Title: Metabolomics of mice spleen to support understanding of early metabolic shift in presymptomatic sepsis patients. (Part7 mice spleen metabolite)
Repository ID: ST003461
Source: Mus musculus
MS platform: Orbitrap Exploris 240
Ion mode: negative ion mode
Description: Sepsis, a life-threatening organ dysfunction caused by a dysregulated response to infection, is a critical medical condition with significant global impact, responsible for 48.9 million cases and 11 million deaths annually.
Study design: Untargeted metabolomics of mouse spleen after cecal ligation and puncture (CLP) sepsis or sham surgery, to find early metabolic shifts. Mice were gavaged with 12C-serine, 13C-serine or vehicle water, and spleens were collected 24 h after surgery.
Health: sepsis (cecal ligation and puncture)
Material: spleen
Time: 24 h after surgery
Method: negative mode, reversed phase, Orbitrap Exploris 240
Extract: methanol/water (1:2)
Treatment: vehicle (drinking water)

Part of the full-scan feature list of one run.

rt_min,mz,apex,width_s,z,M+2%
10.27,407.188,4.8e4,3,-,-
10.27,793.691,4.4e4,10,-,-
10.27,173.876,3.6e4,14,-,-
10.28,274.960,4.4e4,9,-,-
10.28,224.908,3.9e4,8,-,-
10.29,324.835,5.1e4,173,-,-
10.29,452.923,4.4e4,140,-,-
10.30,350.858,4.5e4,7,-,-
10.31,582.881,4.8e4,115,-,-
10.31,299.259,3.7e4,11,-,-
10.32,550.799,4.2e4,34,-,-
10.32,434.153,3.7e4,3,-,-
10.32,100.953,3.5e4,20,-,-
10.33,178.904,3.7e4,18,-,-
10.33,218.952,3.7e4,17,-,-
10.34,266.896,3.5e4,11,-,-
10.35,156.895,4.4e4,9,-,-
10.35,357.922,4.3e4,61,-,-
10.35,159.887,4.0e4,30,-,-
10.35,464.163,3.4e4,5,-,-
10.37,102.934,7.7e4,7,-,-
10.37,257.920,3.8e4,30,-,-
10.38,101.981,3.9e4,27,-,-
10.39,219.951,1.1e5,12,-,-
10.39,209.919,4.3e4,5,-,-
10.39,233.890,4.3e4,37,-,-
10.39,641.778,3.6e4,5,-,-
10.39,308.864,3.5e4,18,-,-
10.40,166.994,3.8e4,7,-,-
10.40,343.893,3.7e4,5,-,-
10.40,262.858,3.5e4,9,-,-
10.43,102.934,9.0e4,7,-,-
10.43,384.874,4.4e4,8,-,-
10.43,302.874,4.3e4,36,-,-
10.43,397.138,3.7e4,9,-,-
10.43,372.900,3.7e4,9,-,-
10.43,422.153,3.7e4,8,-,-
10.44,327.906,3.8e4,31,-,-
10.44,292.883,3.5e4,11,-,-
10.48,309.857,4.3e4,58,-,-
10.48,463.890,3.9e4,16,-,-
10.48,455.786,3.8e4,15,-,-
10.49,250.884,3.7e4,48,-,-
10.49,616.768,3.7e4,6,-,-
10.49,417.849,3.4e4,22,-,-
10.50,669.749,3.9e4,103,-,-
10.50,293.179,3.6e4,14,-,-
10.51,690.749,4.4e4,16,-,-
10.52,83.931,5.0e4,3,-,-
10.52,114.949,3.9e4,5,-,-
10.52,541.824,3.6e4,16,-,-
10.53,223.901,1.3e5,11,-,-
10.53,219.951,1.1e5,7,-,-
10.53,355.849,4.4e4,7,-,-
10.53,591.762,4.0e4,7,-,-
10.54,754.740,5.4e4,63,-,-
10.54,488.779,3.6e4,15,-,-
10.55,418.846,3.5e4,6,-,-
10.55,530.792,3.5e4,9,-,-
10.56,673.742,4.5e4,14,-,-
10.56,191.946,3.9e4,22,-,-
10.57,610.810,5.2e4,89,-,-
10.58,266.896,4.1e4,11,-,-
10.60,469.284,1.5e5,5,1,-
10.60,166.994,4.0e4,20,-,-
10.61,102.934,8.7e4,7,-,-
10.61,204.018,5.2e4,138,-,-
10.61,147.939,4.3e4,65,-,-
10.61,349.903,4.3e4,82,-,-
10.61,667.704,3.7e4,20,-,-
10.61,384.874,3.6e4,22,-,-
10.61,357.922,3.5e4,26,-,-
10.62,619.767,5.7e4,32,-,-
10.63,210.867,5.1e4,30,-,-
10.63,193.997,4.0e4,8,-,-
10.63,539.826,3.7e4,13,-,-
10.63,147.935,3.5e4,15,-,-
10.64,176.949,4.1e4,18,-,-
10.65,748.723,3.6e4,7,-,-
10.66,294.880,4.4e4,153,-,-
10.66,233.890,4.0e4,12,-,-
10.67,483.792,4.2e4,13,-,-
10.68,276.896,4.3e4,9,-,-
10.68,617.767,3.9e4,18,-,-
10.68,271.874,3.6e4,20,-,-
10.69,223.901,1.2e5,9,-,-
10.69,174.926,5.1e4,16,-,-
10.69,426.104,4.3e4,11,-,-
10.69,171.947,4.0e4,24,-,-
10.69,260.902,3.9e4,12,-,-
10.69,790.696,3.6e4,9,-,-
10.71,358.841,5.5e4,66,-,-
10.71,390.873,4.2e4,45,-,-
10.71,178.961,3.7e4,4,-,-
10.71,414.851,3.5e4,5,-,-
10.71,130.984,3.4e4,18,-,-
10.72,513.311,1.1e5,5,-,-
10.72,294.869,4.8e4,292,-,-
10.72,297.925,4.2e4,21,-,-
10.72,678.796,4.2e4,7,-,-
10.73,256.868,3.7e4,105,-,-
10.74,89.941,4.0e4,13,-,-
10.74,251.915,3.9e4,14,-,-
10.74,557.871,3.5e4,3,-,-
10.75,149.004,4.7e4,124,-,-
10.75,793.691,4.5e4,30,-,-
10.75,218.952,3.9e4,6,-,-
10.75,186.934,3.5e4,19,-,-
10.76,147.947,5.8e4,32,-,-
10.76,156.895,4.7e4,42,-,-
10.76,174.952,3.8e4,15,-,-
10.78,293.179,4.0e4,7,-,-
10.78,257.920,3.8e4,25,-,-
10.78,343.893,3.7e4,15,-,-
10.79,468.816,3.6e4,22,-,-
10.79,203.074,3.5e4,5,-,-
10.80,236.879,4.1e4,5,-,-
10.80,214.926,3.6e4,13,-,-
10.82,223.902,1.2e5,15,-,-
10.82,102.934,8.8e4,7,-,-
10.82,321.211,8.8e4,4,-,-
10.82,519.778,4.6e4,50,-,-
10.83,320.833,3.5e4,19,-,-
10.83,158.893,3.5e4,30,-,-
10.84,557.337,5.2e4,5,-,-
10.85,145.924,4.0e4,11,-,-
10.86,83.931,5.7e4,6,-,-
10.86,186.853,3.8e4,11,-,-
10.86,597.790,3.6e4,5,-,-
10.86,557.871,3.5e4,9,-,-
10.87,748.724,3.5e4,11,-,-
10.88,224.909,4.7e4,94,-,-
10.88,617.767,3.7e4,7,-,-
10.90,124.891,3.9e4,25,-,-
10.91,199.887,4.2e4,45,-,-
10.91,117.000,4.2e4,31,-,-
10.91,238.858,4.0e4,27,-,-
10.93,778.711,4.3e4,21,-,-
10.93,114.949,3.6e4,19,-,-
10.95,488.779,4.0e4,5,-,-
10.95,550.799,3.8e4,11,-,-
10.96,102.934,8.1e4,5,-,-
10.96,155.897,3.7e4,13,-,-
10.97,223.901,1.6e5,4,-,-
10.97,176.949,5.3e4,30,-,-
10.97,181.907,5.0e4,20,-,-
10.97,162.934,4.8e4,68,-,-
10.97,89.941,4.1e4,7,-,-
10.97,228.897,4.1e4,26,-,-
10.97,244.884,3.9e4,6,-,-
10.97,482.812,3.7e4,5,-,-
10.98,182.902,4.1e4,146,-,-
10.98,187.873,4.0e4,9,-,-
10.98,624.707,3.9e4,81,-,-
10.98,159.887,3.5e4,17,-,-
10.98,192.890,3.4e4,13,-,-
10.99,191.932,5.7e4,38,-,-
10.99,365.884,4.1e4,14,-,-
10.99,417.849,3.6e4,5,-,-
11.00,297.925,4.0e4,18,-,-
11.00,464.803,3.9e4,21,-,-
11.00,519.778,3.6e4,11,-,-
11.00,367.877,3.6e4,19,-,-
11.01,274.960,4.0e4,38,-,-
11.02,131.935,4.0e4,7,-,-
11.02,346.864,3.8e4,25,-,-
11.02,216.870,3.8e4,11,-,-
11.04,190.923,4.0e4,9,-,-
11.05,102.933,7.4e4,7,-,-
11.05,524.775,5.1e4,27,-,-
11.07,246.908,3.8e4,15,-,-
11.07,544.818,3.7e4,32,-,-
11.08,115.921,2.4e5,4,-,-
11.08,223.902,1.8e5,32,-,-
11.08,219.951,1.7e5,38,-,-
11.08,98.939,1.6e5,4,-,-
11.08,145.923,1.2e5,3,-,-
11.08,175.962,1.0e5,10,-,-
11.08,200.859,9.2e4,3,-,-
11.08,158.939,7.3e4,31,-,-
11.08,127.942,6.3e4,16,-,-
11.08,212.921,6.0e4,28,-,-
11.08,147.935,5.0e4,28,-,-
11.08,262.858,4.7e4,25,-,-
11.08,142.929,4.2e4,7,-,-
11.08,342.825,3.9e4,3,-,-
11.08,418.846,3.8e4,5,-,-
11.08,202.929,3.8e4,7,-,-
11.08,114.949,3.4e4,7,-,-
11.09,102.934,8.8e4,7,-,-
11.09,624.754,4.9e4,107,-,-
11.09,451.808,4.5e4,47,-,-
11.09,199.887,4.4e4,61,-,-
11.09,468.816,4.4e4,17,-,-
11.09,174.952,4.1e4,35,-,-
11.09,305.870,3.9e4,15,-,-
11.09,667.704,3.8e4,13,-,-
11.09,178.961,3.7e4,9,-,-
11.09,131.944,3.6e4,38,-,-
11.11,210.867,5.5e4,31,-,-
